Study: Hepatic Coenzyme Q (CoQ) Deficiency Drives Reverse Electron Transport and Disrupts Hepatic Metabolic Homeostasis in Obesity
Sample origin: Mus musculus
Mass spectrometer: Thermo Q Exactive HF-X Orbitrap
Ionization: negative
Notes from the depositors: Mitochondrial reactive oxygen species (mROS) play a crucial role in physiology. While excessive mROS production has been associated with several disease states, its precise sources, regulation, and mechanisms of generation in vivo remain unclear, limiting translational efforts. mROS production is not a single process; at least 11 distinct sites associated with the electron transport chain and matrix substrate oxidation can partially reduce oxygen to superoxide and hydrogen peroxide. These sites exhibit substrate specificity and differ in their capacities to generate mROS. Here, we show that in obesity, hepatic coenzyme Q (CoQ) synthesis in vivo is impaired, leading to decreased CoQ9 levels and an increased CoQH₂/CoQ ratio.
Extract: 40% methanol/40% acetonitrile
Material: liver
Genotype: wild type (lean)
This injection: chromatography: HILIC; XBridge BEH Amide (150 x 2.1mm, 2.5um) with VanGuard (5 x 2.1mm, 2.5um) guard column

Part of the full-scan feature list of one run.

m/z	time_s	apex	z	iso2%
279.233	355	3.1e4	-	-
672.835	355	2.9e4	-	-
436.906	355	2.7e4	-	-
388.912	355	2.6e4	-	-
159.026	355	2.4e4	-	-
296.901	355	1.9e4	-	-
137.996	356	1.0e5	-	-
294.903	356	7.8e4	-	-
202.939	356	6.6e4	-	-
490.914	356	6.0e4	-	-
670.837	356	5.3e4	-	-
370.947	356	4.1e4	-	-
516.951	357	6.2e4	-	-
187.002	357	3.4e4	-	-
592.937	357	2.6e4	-	-
394.935	357	2.3e4	-	-
102.056	359	1.7e5	-	-
179.056	359	1.2e5	-	-
92.977	359	7.0e4	-	-
417.322	359	6.2e4	-	-
186.017	359	5.5e4	-	-
120.017	359	4.2e4	-	-
265.075	359	3.5e4	-	-
267.091	359	3.0e4	-	-
474.883	359	2.8e4	-	-
121.014	359	2.7e4	-	-
181.916	359	2.7e4	-	-
572.860	359	2.5e4	-	-
197.093	359	2.3e4	-	-
111.056	359	2.0e4	-	-
134.047	359	2.0e4	-	-
163.088	359	1.9e4	-	-
123.020	359	1.8e4	-	-
98.907	360	7.7e4	-	-
155.046	360	4.6e4	-	-
196.025	360	3.9e4	-	-
376.906	360	3.4e4	-	-
146.908	360	2.6e4	-	-
192.958	360	1.9e4	-	-
196.984	360	1.9e4	-	-
474.941	360	1.9e4	-	-
125.899	361	1.7e5	1	56
180.924	361	1.5e5	-	-
170.044	361	5.5e4	-	-
278.929	361	5.2e4	-	-
182.922	361	5.1e4	-	-
376.964	361	3.4e4	-	-
145.014	361	3.3e4	-	-
116.960	361	3.1e4	-	-
360.932	361	3.0e4	-	-
272.970	361	2.8e4	-	-
458.909	361	2.6e4	-	-
84.009	361	2.2e4	-	-
184.919	361	2.2e4	-	-
217.062	361	2.0e4	-	-
76.970	363	9.4e4	-	-
160.949	363	5.3e4	-	-
176.818	363	5.2e4	-	-
157.872	363	4.6e4	-	-
137.918	363	3.8e4	-	-
354.973	363	3.2e4	-	-
278.987	363	2.7e4	-	-
224.804	363	2.5e4	-	-
187.098	363	1.8e4	-	-
225.796	364	1.4e5	-	-
127.051	364	8.1e4	-	-
142.996	364	6.5e4	-	-
144.067	364	3.5e4	-	-
100.986	364	2.8e4	-	-
478.986	364	2.5e4	-	-
318.922	364	2.1e4	-	-
403.000	364	2.1e4	-	-
436.976	364	2.1e4	-	-
216.924	364	1.9e4	-	-
143.071	364	1.9e4	-	-
262.955	365	5.9e4	-	-
144.976	365	3.8e4	-	-
220.945	365	3.7e4	-	-
344.958	365	3.0e4	-	-
227.794	365	2.9e4	-	-
338.941	365	2.2e4	-	-
157.871	365	2.2e4	-	-
302.890	365	1.8e4	-	-
374.992	367	8.9e4	1	-
140.987	367	4.0e4	-	-
408.091	367	3.8e4	-	-
236.953	367	3.1e4	-	-
195.906	367	3.0e4	-	-
302.948	367	2.6e4	-	-
180.942	367	2.5e4	-	-
286.917	367	2.4e4	-	-
174.955	367	2.3e4	-	-
360.990	367	2.2e4	-	-
442.935	367	2.1e4	-	-
420.945	367	2.0e4	-	-
204.913	367	2.0e4	-	-
221.801	368	2.0e5	-	-
145.051	368	3.3e4	-	-
456.996	368	2.2e4	-	-
159.869	368	2.2e4	-	-
180.935	368	1.9e4	-	-
254.961	368	1.8e4	-	-
194.906	370	1.8e5	-	-
178.816	370	7.9e4	-	-
266.002	370	4.8e4	-	-
148.005	370	4.4e4	-	-
114.902	370	3.9e4	-	-
182.922	370	3.6e4	-	-
205.990	370	3.4e4	-	-
180.943	370	3.1e4	-	-
348.005	370	2.9e4	-	-
134.838	370	2.9e4	-	-
332.982	370	2.0e4	-	-
180.813	370	2.0e4	-	-
230.008	370	1.7e4	-	-
131.035	371	1.1e5	-	-
76.970	371	1.1e5	-	-
143.916	371	8.2e4	-	-
150.034	371	7.3e4	-	-
288.076	371	4.9e4	-	-
281.978	371	4.7e4	-	-
99.926	371	3.5e4	-	-
165.019	371	3.1e4	-	-
195.051	371	2.8e4	-	-
192.990	371	2.8e4	-	-
142.999	371	1.9e4	-	-
132.021	371	1.9e4	-	-
236.879	371	1.8e4	-	-
159.066	371	1.8e4	-	-
212.066	372	1.9e5	-	-
155.874	372	1.5e5	-	-
176.949	372	1.5e5	-	-
178.945	372	1.3e5	-	-
249.841	372	1.1e5	-	-
129.020	372	8.7e4	-	-
147.030	372	7.1e4	-	-
152.044	372	6.6e4	-	-
132.982	372	6.5e4	-	-
288.052	372	5.4e4	-	-
99.972	372	4.2e4	-	-
100.969	372	3.3e4	-	-
238.912	372	2.6e4	-	-
294.069	372	2.6e4	-	-
100.968	372	2.0e4	-	-
228.039	372	1.8e4	-	-
154.948	374	1.5e5	-	-
236.759	374	9.9e4	-	-
158.993	374	6.4e4	-	-
78.966	374	4.3e4	-	-
159.887	374	3.6e4	-	-
234.047	374	3.5e4	-	-
236.916	374	3.3e4	-	-
322.967	374	2.8e4	-	-
404.971	374	2.3e4	-	-
174.954	375	1.1e5	-	-
204.971	375	6.7e4	-	-
117.929	375	4.5e4	-	-
270.943	375	2.9e4	-	-
281.108	375	2.5e4	-	-
217.061	375	2.2e4	-	-
352.946	375	2.2e4	-	-
105.955	376	1.2e5	-	-
140.986	376	1.0e5	-	-
368.977	376	4.2e4	-	-
102.056	376	2.7e4	-	-
486.973	376	2.1e4	-	-
92.977	377	1.4e5	-	-
138.965	377	1.3e5	-	-
320.997	377	1.2e5	-	-
328.984	377	1.1e5	-	-
143.991	377	8.8e4	-	-
94.975	377	7.4e4	-	-
141.247	377	5.3e4	-	-
327.046	377	5.2e4	-	-
450.980	377	3.6e4	-	-
216.924	377	3.2e4	-	-
283.029	377	2.9e4	-	-
313.104	377	2.3e4	-	-
422.998	377	2.1e4	-	-
505.000	377	2.1e4	-	-
463.012	379	2.1e5	-	-
410.987	379	1.9e5	-	-
656.997	379	1.7e5	-	-
574.994	379	1.7e5	-	-
403.000	379	1.5e5	-	-
492.991	379	1.4e5	-	-
265.075	379	1.2e5	-	-
509.022	379	1.2e5	-	-
545.015	379	1.0e5	-	-
120.017	379	9.4e4	-	-
171.028	379	9.0e4	-	-
122.022	379	8.6e4	-	-
267.091	379	7.1e4	-	-
155.033	379	7.0e4	-	-
417.323	379	6.8e4	-	-
511.018	379	6.7e4	-	-
140.604	379	6.7e4	-	-
215.015	379	3.7e4	-	-
144.067	379	3.3e4	-	-
141.729	379	2.5e4	-	-
209.984	380	1.9e5	-	-
173.018	380	1.5e5	-	-
221.031	380	1.2e5	-	-
211.982	380	8.0e4	-	-
141.432	380	6.7e4	-	-
456.046	380	5.2e4	-	-
113.025	380	4.4e4	-	-
166.984	380	4.1e4	-	-
197.093	380	3.8e4	-	-
284.268	380	2.8e4	-	-
128.033	381	1.5e5	-	-
179.056	381	1.3e5	-	-
89.037	381	8.9e4	-	-
374.042	381	8.6e4	-	-
210.036	381	8.4e4	-	-
292.039	381	7.1e4	-	-
410.036	381	6.2e4	-	-
190.036	381	4.8e4	-	-
143.071	381	3.8e4	-	-
196.025	381	3.4e4	-	-
440.014	381	3.4e4	-	-
162.104	381	3.3e4	-	-
178.984	381	3.0e4	-	-
274.872	383	2.1e5	-	-
194.875	383	1.2e5	-	-
173.958	383	7.9e4	-	-
278.867	383	7.5e4	-	-
232.925	383	6.9e4	-	-
97.976	383	5.6e4	-	-
232.979	383	5.4e4	-	-
139.915	383	5.1e4	-	-
175.953	383	4.9e4	-	-
276.008	383	4.6e4	-	-
186.923	383	4.5e4	-	-
84.009	383	4.5e4	-	-
358.011	383	4.5e4	-	-
264.002	383	4.3e4	-	-
181.917	383	3.6e4	-	-
155.947	383	2.6e4	-	-
192.879	383	2.6e4	-	-
204.968	383	2.5e4	-	-
129.889	383	2.3e4	-	-
268.997	383	1.8e4	-	-
137.918	384	1.5e5	-	-
76.970	384	1.4e5	-	-
328.033	384	1.1e5	-	-
172.023	384	4.6e4	-	-
176.818	384	4.4e4	-	-
368.025	384	4.0e4	-	-
186.018	384	3.6e4	-	-
286.022	384	3.3e4	-	-
204.019	384	3.1e4	-	-
316.000	384	2.0e4	-	-
114.902	385	2.0e5	-	-
146.082	385	1.8e5	-	-
116.918	385	1.2e5	-	-
147.030	385	1.2e5	-	-
143.916	385	1.1e5	-	-
145.014	385	8.9e4	-	-
116.900	385	8.1e4	-	-
116.899	385	7.2e4	-	-
99.926	385	5.1e4	-	-
144.006	385	4.7e4	-	-
118.897	385	3.3e4	-	-
161.884	385	2.7e4	-	-
351.994	385	2.2e4	-	-
450.028	385	1.9e4	-	-
102.056	385	1.7e4	-	-
191.020	386	1.3e5	1	-
129.020	386	1.2e5	-	-
159.887	386	1.1e5	-	-
87.009	386	7.2e4	-	-
273.886	386	5.7e4	-	-
157.873	386	4.6e4	-	-
164.929	386	2.2e4	-	-
302.122	386	2.0e4	-	-
180.813	386	1.8e4	-	-
225.796	388	1.4e5	-	-
182.922	388	5.3e4	-	-
161.885	388	3.5e4	-	-
134.837	388	3.5e4	-	-
132.841	388	3.2e4	-	-
216.946	388	1.8e4	-	-
180.924	389	1.5e5	-	-
238.757	389	9.6e4	-	-
374.992	389	8.6e4	1	-
181.917	389	6.3e4	-	-
214.798	389	5.0e4	-	-
212.800	389	5.0e4	-	-
332.660	389	4.8e4	-	-
254.811	389	4.1e4	-	-
256.809	389	3.7e4	-	-
262.955	389	3.5e4	-	-
330.663	389	3.5e4	-	-
134.895	389	3.3e4	-	-
146.966	389	3.1e4	-	-
132.021	389	2.7e4	-	-
327.046	389	2.3e4	-	-
216.796	389	2.3e4	-	-
334.658	389	2.3e4	-	-
216.945	389	2.2e4	-	-
182.940	389	2.2e4	-	-
302.948	389	1.9e4	-	-
182.922	390	4.6e4	-	-
180.943	390	4.0e4	-	-
116.973	390	3.2e4	-	-
184.919	390	2.5e4	-	-
132.896	391	2.7e4	-	-
202.027	391	2.1e4	-	-
116.072	393	1.4e5	-	-
256.996	393	1.3e5	-	-
144.976	393	2.9e4	-	-
180.813	393	1.7e4	-	-
132.067	394	2.6e4	-	-
198.075	394	2.3e4	-	-
332.982	394	2.2e4	-	-
255.771	394	1.9e4	-	-
338.999	395	9.7e4	1	19
178.816	395	6.1e4	-	-
127.051	395	5.5e4	-	-
404.971	395	5.3e4	-	-
421.002	395	4.3e4	-	-
486.974	395	2.8e4	-	-
456.995	395	2.7e4	-	-
365.136	395	2.6e4	-	-
259.130	395	2.6e4	-	-
344.958	395	2.3e4	-	-
510.935	395	2.1e4	-	-
217.062	395	1.9e4	-	-
322.967	396	6.8e4	-	-
182.922	396	3.9e4	-	-
195.906	396	2.7e4	-	-
236.953	396	2.1e4	-	-
193.036	399	9.6e4	-	-
444.963	399	2.5e4	-	-
212.054	401	7.5e4	-	-
128.035	401	3.8e4	-	-
115.004	402	1.1e5	-	-
182.922	402	2.4e4	-	-
267.109	402	2.3e4	-	-
114.934	402	1.9e4	-	-
194.906	403	1.8e5	-	-
175.996	403	2.6e4	-	-
452.893	404	2.1e4	-	-
165.041	406	1.5e5	-	-
173.093	406	4.1e4	-	-
220.945	406	3.8e4	-	-
204.971	407	2.0e5	-	-
195.002	407	1.4e5	1	-
195.150	407	6.0e4	-	-
195.171	407	2.7e4	-	-
194.929	407	2.3e4	-	-
388.062	407	2.1e4	-	-
366.080	408	1.8e5	-	-
90.971	408	7.2e4	-	-
316.994	408	3.7e4	-	-
299.036	410	1.1e5	-	-
391.110	410	7.8e4	-	-
359.057	410	6.7e4	-	-
456.021	410	4.7e4	1	-
353.040	410	4.3e4	-	-
75.009	410	4.2e4	-	-
293.019	410	4.2e4	-	-
321.018	410	3.7e4	-	-
375.022	410	3.4e4	-	-
279.033	410	2.9e4	-	-
322.997	410	2.7e4	-	-
381.039	410	2.5e4	-	-
195.427	410	2.4e4	-	-
405.000	410	2.1e4	-	-
493.032	410	2.0e4	-	-
526.966	410	1.8e4	-	-
181.940	411	3.8e4	-	-
243.049	411	2.7e4	-	-
122.022	411	2.7e4	-	-
194.677	411	2.7e4	-	-
414.964	411	2.4e4	-	-
237.007	411	2.2e4	-	-
121.030	412	1.8e5	1	-
483.133	412	1.2e5	-	-
423.112	412	1.0e5	-	-
277.974	412	9.3e4	-	-
373.008	412	7.5e4	-	-
290.020	412	5.1e4	-	-
505.115	412	4.5e4	-	-
432.974	412	4.4e4	-	-
159.030	412	4.3e4	-	-
445.094	412	4.0e4	-	-
369.016	412	3.8e4	-	-
195.426	412	3.6e4	-	-
195.173	412	3.2e4	-	-
195.094	412	2.9e4	-	-
195.008	412	2.8e4	-	-
223.043	412	2.5e4	-	-
166.018	412	2.4e4	-	-
371.012	412	2.2e4	-	-
387.078	412	2.1e4	-	-
194.800	412	2.1e4	-	-
195.002	413	1.5e5	-	-
195.200	413	7.4e4	-	-
